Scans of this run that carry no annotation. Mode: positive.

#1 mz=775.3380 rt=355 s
773.4662 5
772.4831 4
519.3298 4
501.2723 4
436.3060 5
435.2859 7
435.2248 5
433.2967 6
433.2542 10
420.2555 4
392.1355 4
367.1434 11
366.1391 23
365.1358 100
352.2106 4
344.1736 4
301.1619 4
291.1525 4
273.1740 4
247.1350 5
243.0952 6
225.1246 4
185.1303 6
158.0567 4
149.0912 6
149.0100 4
125.0052 4
107.0804 5

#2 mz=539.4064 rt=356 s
537.3397 100
537.2798 39
506.9508 33
480.2818 31
439.3356 33
365.1405 38
351.2320 50
275.1937 45
245.1316 29
243.0535 29
222.7677 30
211.0886 34
199.1370 30
198.1029 29
197.1329 42
187.0112 29
185.1315 30
172.0432 29
170.0718 30
148.0260 30
147.1201 34
143.1459 29
139.0735 31
135.1178 29
130.9436 31
115.0522 29
109.1022 33
95.0831 36

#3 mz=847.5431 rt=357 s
803.4510 13
685.4149 48
659.3575 23
603.4037 15
592.2304 25
591.2238 100
577.2728 18
546.8801 13
523.3478 13
505.3089 17
499.2963 26
498.3113 13
437.2360 16
430.1787 19
429.1755 47
417.2641 16
406.1377 14
405.1325 35
365.1220 22
361.2127 13
347.0955 27
195.0806 12
184.0742 14
151.1097 15
147.1129 17
145.1010 14
137.0944 14
133.1005 15

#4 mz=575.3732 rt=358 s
575.3739 100
573.4058 30
573.3713 24
573.3113 27
553.0638 11
493.9617 11
393.2281 15
391.2059 34
387.2143 11
371.2456 14
365.1361 21
339.1378 12
333.2014 16
331.1882 16
317.1966 13
291.1880 12
251.1335 13
227.1259 13
209.0781 24
201.0018 11
193.1204 16
171.0947 16
148.0913 12
135.9605 11
125.0985 14
119.0873 12
97.0602 11
47.0432 12

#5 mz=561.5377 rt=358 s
559.3717 55
559.3518 92
559.3297 74
545.3513 55
543.4720 100
543.3177 66
435.3518 70
433.4003 48
419.3916 60
402.2330 52
400.3647 48
347.2133 51
341.2284 48
335.1798 53
319.2234 55
277.1788 62
267.1556 74
266.2246 49
233.0763 82
223.1359 65
196.1402 62
195.0622 47
170.1237 47
135.1146 64
133.1044 55
123.0828 51
109.1021 69
95.0857 53

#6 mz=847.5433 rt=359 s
845.5042 100
685.5143 49
685.4180 67
685.2244 44
661.3496 46
659.3625 61
633.3431 66
607.3361 51
592.2289 46
591.2310 98
563.3574 59
561.3367 45
523.3432 57
503.2418 52
497.3908 46
487.2474 49
487.2141 45
481.2803 57
429.1758 97
429.1690 79
405.1288 46
371.1568 52
365.1359 68
347.1030 44
313.2790 58
276.1695 44
175.1136 53
109.0981 55

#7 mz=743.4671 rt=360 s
741.4081 7
740.4677 10
547.3685 5
503.3133 6
485.3676 12
484.3723 25
483.3679 100
465.2745 6
404.2912 8
403.2810 10
401.1888 5
389.1797 6
313.2707 19
245.1390 7
239.2401 16
227.1281 13
225.1231 5
189.1125 11
189.0864 7
184.0735 7
172.1055 6
171.1017 28
153.0864 7
145.1066 5
135.0831 7
126.0954 7
125.0957 24
109.1024 7

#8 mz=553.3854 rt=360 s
551.3524 100
539.3189 37
537.3109 32
511.3240 33
479.2570 31
452.5336 29
365.2212 56
340.1934 30
327.2670 32
305.7377 30
303.1477 35
301.1398 27
299.1601 30
291.1848 33
261.1169 27
245.1324 34
227.1256 62
209.1155 49
194.1136 41
191.1439 28
187.1201 29
171.0996 35
165.0918 77
153.0895 28
149.1030 30
143.9082 29
130.9413 28
128.8292 27

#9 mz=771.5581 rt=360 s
771.5676 100
769.4612 48
768.4786 48
768.3753 32
753.5060 32
685.3730 34
547.3313 33
531.2629 38
529.3425 37
487.2325 36
478.2750 49
467.1681 42
465.2889 32
445.2589 42
403.2518 37
341.1770 33
320.1811 31
295.1173 31
274.1443 42
243.1174 38
171.1011 61
162.1403 32
156.0754 46
155.1106 32
149.0914 34
147.1153 41
141.1236 33
112.8900 36

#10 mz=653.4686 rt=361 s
651.9157 40
651.8224 8
651.4103 39
650.5545 10
650.4455 12
650.4316 11
649.4410 8
635.3814 10
595.4243 7
499.2306 7
466.3103 11
465.2941 15
447.2865 9
285.1272 7
259.1458 6
217.1173 7
205.0935 7
202.0972 7
197.1413 7
189.0892 7
184.0738 100
163.0861 7
161.0987 7
157.0832 6
155.0214 6
151.1122 11
124.9994 13
119.0886 6

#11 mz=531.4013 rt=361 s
529.3560 100
451.3016 14
443.2875 14
427.3093 20
425.3055 13
416.2863 14
411.3059 18
371.2346 18
370.2292 25
293.2024 20
261.1252 21
251.1644 23
248.0955 13
245.1374 25
221.1886 15
217.1466 16
201.1469 18
189.1641 15
185.1288 15
171.0988 30
167.0666 14
142.9383 19
139.8885 14
138.1278 13
133.0983 15
107.0843 13
67.0870 16
49.9721 13

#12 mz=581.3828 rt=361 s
579.3134 49
578.8719 10
578.3709 14
578.2883 8
464.2928 7
437.2478 10
437.2131 20
405.2461 6
395.2346 9
394.2257 18
393.2254 42
392.2144 8
391.2037 10
371.2448 18
369.2242 10
321.2141 8
307.9882 7
302.1405 34
301.1408 100
267.1523 7
228.1376 8
227.1277 13
211.0954 16
201.0894 6
193.0855 10
182.0887 7
171.0991 10
125.0910 6

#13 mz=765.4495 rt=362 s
765.4550 27
763.5481 12
763.4429 31
761.4872 12
747.4860 11
637.3151 11
523.3563 20
507.2562 11
506.3521 11
505.3483 61
493.3260 13
483.3622 11
415.2213 11
347.0766 9
315.1204 11
311.2002 10
284.0209 13
283.0200 100
265.0141 10
227.1285 23
212.1012 15
203.0544 9
181.0873 11
171.1003 13
155.1071 11
133.0999 9
125.0961 17
107.0874 22

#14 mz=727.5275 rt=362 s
725.4376 100
724.4617 56
707.4844 48
641.3547 44
535.3391 33
485.2779 39
452.2740 33
451.3120 33
449.2920 33
448.2800 41
391.1854 50
387.2484 34
384.2059 33
383.2021 96
375.1946 48
365.1376 42
301.1355 44
294.2076 45
287.1488 48
271.1434 39
248.1615 33
227.1267 58
214.1234 48
199.0967 40
191.1045 45
182.1513 34
167.0693 43
155.0680 46

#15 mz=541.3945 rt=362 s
539.3514 54
538.3439 8
512.8430 8
481.3637 7
447.2701 8
403.2499 10
375.2137 6
345.1930 9
319.0721 8
317.1746 9
307.1617 7
302.1477 14
301.1421 32
267.1562 40
265.1415 18
263.1187 7
262.1142 18
261.1096 100
245.1430 12
191.1127 8
189.0839 6
187.1583 6
169.0913 6
145.0677 6
141.0883 6
135.1156 9
125.0942 7
97.1034 7

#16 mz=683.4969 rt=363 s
681.4185 100
680.4442 32
679.4448 34
652.4173 30
651.9024 29
651.4177 41
637.3701 26
611.3284 21
597.3304 29
559.3063 21
495.2758 21
481.2896 22
405.2537 25
309.1535 23
301.1412 21
271.2057 21
246.1254 21
225.1061 23
211.1524 21
209.1212 25
184.0737 41
175.1112 22
171.1759 21
171.0620 48
157.0958 26
151.0756 25
121.0638 36
105.0684 24

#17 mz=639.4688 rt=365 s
637.3904 12
636.3434 11
607.8762 10
575.3008 7
562.3997 7
561.4109 8
561.3776 7
553.3002 12
419.2153 7
391.1973 9
366.1492 7
365.1368 45
279.2153 9
274.1677 8
243.0949 10
238.1772 10
199.0975 7
186.0814 8
185.0776 10
184.0730 100
171.1053 9
145.0964 6
143.0866 7
135.1157 7
127.0368 10
125.0012 19
111.0415 10
52.0787 7

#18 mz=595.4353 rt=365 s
593.3776 18
563.8682 9
563.3538 27
523.2799 10
518.3666 24
517.3699 34
510.2664 14
509.2609 24
479.2764 12
377.2107 16
331.1755 12
320.2302 27
319.2228 100
317.2021 15
302.1434 14
301.1408 43
283.0128 9
259.1140 11
249.1431 18
246.1172 11
230.1049 10
215.0895 28
171.0594 14
156.0709 17
155.0659 17
151.0732 9
142.0602 14
111.0888 9

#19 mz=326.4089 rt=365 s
253.1453 23
241.1541 22
239.1326 26
238.0790 23
214.2615 20
209.0512 25
199.1233 21
194.8754 32
190.0504 26
187.2219 39
186.8674 29
186.2216 100
185.8196 26
185.2183 24
184.2075 72
180.9216 25
176.1496 25
171.1136 22
161.0945 42
157.0410 23
155.0909 23
140.0605 23
133.1007 26
116.0602 36
97.0859 30
92.0564 25
92.0297 33
86.8750 20

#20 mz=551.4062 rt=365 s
549.3558 80
548.3658 74
535.3382 40
533.3496 49
530.3497 46
519.3188 33
473.5129 33
473.3412 36
466.2489 52
465.2469 100
339.2449 40
339.2097 43
333.1740 41
303.1375 38
287.1539 33
245.0703 35
233.1196 32
215.0889 38
199.0958 43
191.1432 48
188.0683 48
186.0892 60
181.0795 34
171.0628 43
163.1220 33
133.0618 32
127.0403 65
105.0705 32

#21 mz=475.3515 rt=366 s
473.3403 100
458.2932 51
457.2948 50
439.3154 54
435.1619 53
429.2666 56
426.3135 51
419.3028 51
401.2503 51
367.1448 57
365.1015 58
353.2454 51
351.2043 52
339.1459 51
297.7660 55
291.1888 49
274.1482 50
215.1832 50
203.0656 55
191.1069 49
189.1279 49
184.1807 51
169.0907 51
161.0536 57
151.0782 52
120.0857 49
119.0485 51
109.1035 51

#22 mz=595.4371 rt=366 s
593.3799 48
592.9632 39
574.0047 39
563.8609 67
563.3514 61
528.3559 38
517.3704 82
509.2745 93
469.2403 56
397.2050 43
377.2187 38
366.1419 65
360.2315 53
332.1801 38
331.1777 41
319.2245 100
301.1382 63
278.1864 38
221.0915 42
215.1182 45
185.0940 46
184.1051 44
173.1356 39
171.0649 52
155.0689 50
149.0952 38
125.1011 37
111.0415 38

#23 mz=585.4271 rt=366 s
583.8273 28
583.3683 100
582.4015 26
551.1726 21
523.3352 25
445.2920 28
431.2778 26
421.9480 24
417.2467 22
343.1641 23
342.2916 22
341.2108 23
340.2161 22
335.2607 22
326.1839 22
319.2250 29
308.2333 29
301.1369 41
267.1540 26
251.1310 22
246.1361 30
236.1409 22
227.1165 26
201.1433 20
201.0925 21
192.2335 20
145.0966 21
117.0778 21

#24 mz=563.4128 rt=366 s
561.3425 100
560.3700 15
560.3345 20
547.3671 34
545.3307 17
505.3121 15
403.2475 15
363.2106 17
354.9034 14
347.2333 21
345.1995 20
335.1926 18
317.2095 28
306.0548 14
293.2189 14
283.1613 15
269.1447 16
267.1559 21
267.1492 17
267.1231 25
249.1119 15
245.1377 21
211.0960 31
209.0840 16
193.1244 22
154.8064 14
133.0818 24
97.0683 14

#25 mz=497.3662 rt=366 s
495.3390 100
495.3047 84
494.3110 70
491.2999 45
479.3544 76
429.2790 45
398.4580 47
397.3077 46
383.2366 53
375.2130 44
353.1963 45
327.1831 45
316.6971 51
297.2549 44
295.2492 52
275.1943 77
264.8416 46
263.2324 61
209.0773 82
199.1431 47
189.2345 52
187.1523 51
184.0782 47
161.1335 45
155.1088 48
133.0870 51
119.0903 53
92.0565 47

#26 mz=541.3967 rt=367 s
539.3514 100
538.3412 76
507.3697 29
498.3591 31
497.3119 37
491.2920 27
475.3114 26
399.2716 38
379.2021 25
319.2188 27
289.1440 26
261.1063 63
259.1304 31
254.1364 25
249.1727 33
245.1399 32
227.1329 40
223.1093 28
191.1815 41
189.1167 26
174.8482 24
166.1299 24
163.1320 34
153.1283 27
144.0969 28
127.1129 24
125.0951 28
102.0681 40

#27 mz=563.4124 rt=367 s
561.3391 100
560.4309 22
548.3484 24
546.0718 19
516.2802 18
506.3235 28
497.3623 22
493.3171 18
419.2490 18
378.2999 26
373.2396 20
363.2180 21
337.0951 21
321.2407 28
320.2262 22
281.1374 32
275.1233 20
267.1602 29
267.1220 24
265.1467 28
245.1642 23
235.1298 28
221.1917 18
221.1178 20
197.1275 19
191.1074 33
184.1049 21
102.0762 19

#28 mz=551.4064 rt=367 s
549.3386 69
549.2798 59
548.3438 64
547.3132 44
519.8389 45
519.3354 100
465.2568 48
429.2286 45
377.2114 50
340.2523 48
339.2540 48
318.0996 42
305.1889 42
303.1319 49
281.1891 44
251.1139 43
233.1181 50
209.1213 42
201.0500 42
185.1560 41
183.1100 44
176.8232 41
164.1087 48
153.0791 44
133.1079 52
129.0732 42
127.0405 48
107.0853 72

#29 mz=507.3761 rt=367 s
505.3004 49
475.3087 83
446.2907 28
429.4597 26
422.5113 29
421.2124 100
365.1681 26
356.0877 26
287.1394 33
259.1232 46
211.1466 29
210.0730 29
185.1127 29
171.0623 42
168.8269 31
165.0884 29
159.1211 29
159.0835 27
153.0545 31
145.1012 45
127.0390 57
121.1054 45
115.9959 26
111.0452 43
110.1100 28
97.0838 30
84.0568 27
64.9527 27

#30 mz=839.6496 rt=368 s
837.5392 94
837.4829 100
837.4181 47
836.4919 48
793.5396 45
719.4852 76
677.6257 40
561.3256 43
559.3265 45
545.3542 43
537.2922 41
491.3360 43
481.3262 45
417.2509 57
341.1810 41
319.2213 68
227.1702 40
224.0906 40
218.1560 41
217.0853 44
200.0390 41
193.1220 55
171.0979 42
163.0797 41
139.0737 43
130.0782 69
121.0982 56
111.8677 44

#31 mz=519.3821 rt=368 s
517.3813 100
516.3867 15
505.3405 7
503.3219 6
482.3479 8
481.3498 7
481.0097 6
414.3672 7
401.2272 7
392.7773 7
382.1981 6
377.1212 7
336.7177 8
323.1732 8
319.2244 7
318.9403 7
311.2554 9
245.1366 14
227.1300 21
227.0590 7
210.1160 6
171.1007 9
169.0886 6
165.0950 12
139.0782 7
125.0939 9
87.1160 6
50.9695 6

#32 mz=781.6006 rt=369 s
779.4861 89
779.4236 100
777.5251 40
683.4452 50
593.3453 54
533.3301 45
528.3225 41
509.2131 40
495.2440 42
485.2832 55
482.3496 43
439.2230 45
399.9230 42
353.1783 48
311.1838 40
281.1620 47
267.1622 39
245.1390 55
233.1126 66
227.1220 40
213.1301 48
209.1180 40
207.1404 56
201.1217 43
193.1135 55
161.1012 63
147.1143 42
109.0636 42

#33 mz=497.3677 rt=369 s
495.3652 67
495.3118 100
495.2836 64
494.7993 45
494.3061 43
494.2383 37
489.2570 32
481.3718 40
460.0646 32
447.9720 33
419.2349 34
366.7248 35
344.2286 31
335.1800 40
263.2349 38
221.1448 68
217.1676 33
217.1462 44
215.1439 31
209.1182 32
207.1060 31
199.1292 38
197.1002 35
177.1125 58
163.1114 32
111.0781 32
107.0834 57
95.0836 32

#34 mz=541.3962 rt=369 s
539.8538 10
539.3499 100
539.2740 16
538.3465 34
522.3485 10
521.3477 20
507.3227 12
477.7704 12
424.2743 14
423.3412 10
399.2036 10
347.2377 14
329.2058 15
320.2388 10
278.2184 15
277.2177 19
261.1052 12
255.3040 11
245.1459 16
225.0784 10
207.1747 10
171.1033 14
163.0759 10
155.8916 10
137.1432 10
125.0941 21
119.0851 10
92.8670 10

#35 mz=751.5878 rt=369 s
749.5497 43
749.4905 70
749.4366 100
748.4370 45
737.4673 39
723.6166 47
694.4478 39
661.4017 41
633.3831 40
597.3549 42
563.3604 43
512.5586 41
493.2149 37
447.2610 37
433.2298 41
409.2317 68
379.1992 56
365.1462 62
351.1710 38
298.1634 43
294.1390 39
292.2050 38
223.1253 46
207.0889 52
184.0697 60
173.0671 45
165.0933 38
81.9929 40

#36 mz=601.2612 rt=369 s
532.4033 6
497.8189 5
480.1744 13
479.2164 6
479.1671 28
391.2421 6
383.0951 8
382.0926 24
381.0912 46
373.2927 5
365.2627 6
326.1330 5
325.7022 5
319.2288 6
249.1075 8
234.0830 10
233.0799 100
231.0667 7
228.9027 5
189.0236 5
177.1273 5
161.0609 5
157.0272 6
147.0744 5
105.0355 11
101.8733 5
98.9857 6
53.0533 5

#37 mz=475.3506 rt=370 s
473.3502 100
473.3155 69
473.3000 36
472.2949 45
460.3337 29
459.2994 32
454.7319 25
436.2361 26
319.2638 28
306.7086 26
278.2953 26
265.1615 26
254.1426 25
249.8621 28
223.1716 27
223.1413 27
207.1176 26
183.0998 33
177.1146 43
174.0811 28
169.0886 27
149.1267 26
147.1178 26
144.0801 35
142.0465 30
135.1178 25
123.0850 29
102.0681 28

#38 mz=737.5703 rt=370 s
735.4297 100
734.4844 39
734.4225 26
733.4713 57
701.7041 25
681.4421 33
579.3712 26
549.3292 26
547.3179 28
525.2194 26
491.3372 23
485.2981 33
421.1837 24
388.2271 43
366.1351 23
335.1786 23
293.2021 26
279.1951 22
275.1693 24
269.1496 33
227.1241 28
211.0872 36
209.1143 25
177.0956 22
159.1160 22
147.1202 24
131.0620 22
109.1023 39

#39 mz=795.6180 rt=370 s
793.5922 44
793.4960 100
792.4620 49
792.1936 47
791.4529 50
759.6214 40
749.4669 40
675.4736 44
510.7149 38
497.3531 59
491.3402 44
453.2955 39
384.1903 37
311.1860 37
292.2019 45
289.1033 43
259.1729 36
227.1249 90
218.1207 39
213.1129 60
195.1425 43
187.0739 36
184.0741 41
183.8378 48
179.1391 69
171.1076 36
104.1052 39
102.8954 38

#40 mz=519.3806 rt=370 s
517.3734 100
516.3688 14
513.0577 8
509.7626 7
481.3571 11
451.4092 7
417.2956 10
339.2576 8
336.3897 7
329.2506 14
319.2319 9
315.2791 7
311.2484 10
275.2054 7
273.1457 8
245.1378 14
228.1253 7
227.1299 16
209.1516 8
199.1231 7
179.1045 7
175.1532 8
171.1040 11
157.0957 7
151.1122 9
127.0747 7
121.1024 10
111.0803 8

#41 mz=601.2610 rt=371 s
599.3445 5
531.3752 6
503.3542 6
485.2987 7
480.1702 17
479.1646 58
437.1241 5
421.1214 14
383.0997 11
382.0977 19
381.0945 74
337.2733 5
325.7051 5
319.2207 10
261.1154 11
234.0813 13
233.0782 100
231.0658 6
229.1949 7
216.1577 5
191.1019 5
171.0590 8
171.0366 6
163.0769 5
158.0269 8
149.0592 10
135.0787 5
105.0336 23

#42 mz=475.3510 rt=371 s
473.3451 100
473.2868 38
472.7985 24
472.3135 29
472.2843 27
467.3923 17
459.3407 17
428.2823 20
410.2133 23
399.3236 26
354.1730 18
334.8273 17
305.1887 18
289.2694 17
265.2526 17
199.1261 19
195.1753 21
191.1046 17
189.1675 17
185.1264 20
177.1163 23
173.1320 27
166.0916 18
159.1137 17
155.0984 29
144.0832 20
133.1099 17
127.9439 19

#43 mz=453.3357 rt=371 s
451.7943 52
451.3072 100
450.7869 52
450.2825 60
419.2195 54
409.3599 52
407.0779 66
399.2982 51
386.1694 52
379.2474 56
341.2547 55
337.1054 57
267.2708 54
213.1189 51
191.1514 56
191.1184 51
188.1100 62
182.0870 54
163.1448 73
151.1099 50
149.1340 56
139.0761 57
133.1007 61
119.9636 55
119.0506 55
111.0783 55
107.0846 77
102.0662 56

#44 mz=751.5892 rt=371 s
749.4855 100
749.4467 55
749.4397 73
749.3640 34
748.5012 50
748.4579 36
747.4999 25
747.4183 27
735.4451 29
708.4373 26
565.3782 42
535.3216 33
459.2214 28
437.2236 37
409.2312 29
405.2435 26
368.2390 26
331.1913 65
263.2387 31
249.1046 25
234.1466 28
189.1086 31
165.0896 31
153.0942 30
145.1013 47
139.0798 28
136.9107 28
86.9066 28

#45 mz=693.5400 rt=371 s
691.4469 48
691.4282 19
691.4100 56
690.4224 19
565.3141 16
559.3114 16
533.3287 17
509.3079 32
507.3133 17
417.2542 17
407.2584 21
402.0702 18
395.2459 19
361.2285 27
335.1845 16
279.2220 17
278.0768 16
275.1945 19
252.1781 16
197.0914 16
185.0750 23
184.1347 17
184.0730 100
135.0801 16
131.0864 21
125.0085 18
94.8553 16
74.0459 17

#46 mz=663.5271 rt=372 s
661.4323 54
463.2702 22
435.8132 17
426.8596 20
377.2288 19
367.2769 24
365.1337 52
364.2391 18
311.2601 18
293.2183 19
283.2337 18
212.1709 20
211.0965 21
199.0925 29
193.1239 18
184.0721 100
173.1458 17
171.1448 17
171.1058 19
163.1155 20
157.1034 43
149.0967 23
147.1218 21
129.0755 20
125.0054 25
105.0695 32
104.1196 19
72.0810 18

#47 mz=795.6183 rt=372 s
794.0331 35
793.5076 100
792.4529 52
551.3824 42
509.2785 34
502.4044 37
499.3493 46
490.9838 38
475.3101 47
445.2918 34
400.2182 33
363.2533 35
353.2474 35
243.1327 34
228.1365 45
225.0945 34
223.0858 35
211.1583 37
209.1174 47
208.1390 34
205.1252 61
195.1158 38
184.0714 58
183.1033 34
145.1025 41
121.1054 34
101.0622 46
100.0412 39

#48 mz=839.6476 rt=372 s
837.8572 48
837.5275 100
836.6948 42
824.4708 46
821.5100 45
685.4215 43
637.3585 48
571.3875 42
519.2891 48
315.2178 42
311.1931 42
290.1558 48
253.1419 43
251.1291 56
227.1245 54
213.1052 83
184.0875 42
178.0846 42
171.1018 76
165.1266 67
147.1492 43
145.1003 53
143.0992 42
143.0839 67
121.1009 62
117.9940 45
111.0782 64
107.0824 55

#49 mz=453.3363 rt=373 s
451.7938 47
451.3416 53
451.2992 100
450.2946 66
436.2744 45
276.1532 48
273.2397 49
264.1555 46
235.1027 47
233.1797 46
223.1360 47
223.0944 46
211.9824 44
205.1152 44
195.1473 44
193.1054 54
177.1193 47
173.1297 61
173.0332 47
145.1011 50
135.1225 53
89.0646 51

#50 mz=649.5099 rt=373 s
647.4077 100
633.4368 40
603.5409 30
551.3118 31
519.8284 36
377.2268 43
365.2377 29
350.2020 31
349.1979 42
345.2517 32
333.1552 49
326.9380 30
318.1775 30
309.1583 34
307.2034 34
265.8874 30
265.1551 53
257.0232 33
231.1194 31
227.1308 32
221.1887 31
218.1259 30
203.1787 33
201.1345 34
201.0894 30
139.0478 29
103.0569 31
97.0662 30

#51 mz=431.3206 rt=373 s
429.3160 100
428.2690 12
426.0173 12
417.2816 12
413.2888 18
411.7528 14
375.2919 17
369.2122 13
352.1770 13
341.2727 13
326.2751 12
311.2975 28
298.2192 13
295.2932 14
285.1777 12
281.1056 14
280.7356 13
229.1917 12
200.2359 13
197.1274 15
181.0819 12
175.1269 14
154.9794 12
145.1011 13
135.1202 12
124.0909 12
111.1159 15
93.0665 14

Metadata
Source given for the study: LapTop
Acquired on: maXis
Study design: 47 runs from 96-well plate positions, measured on a maXis instrument.
Project: LapTop v2
Accession: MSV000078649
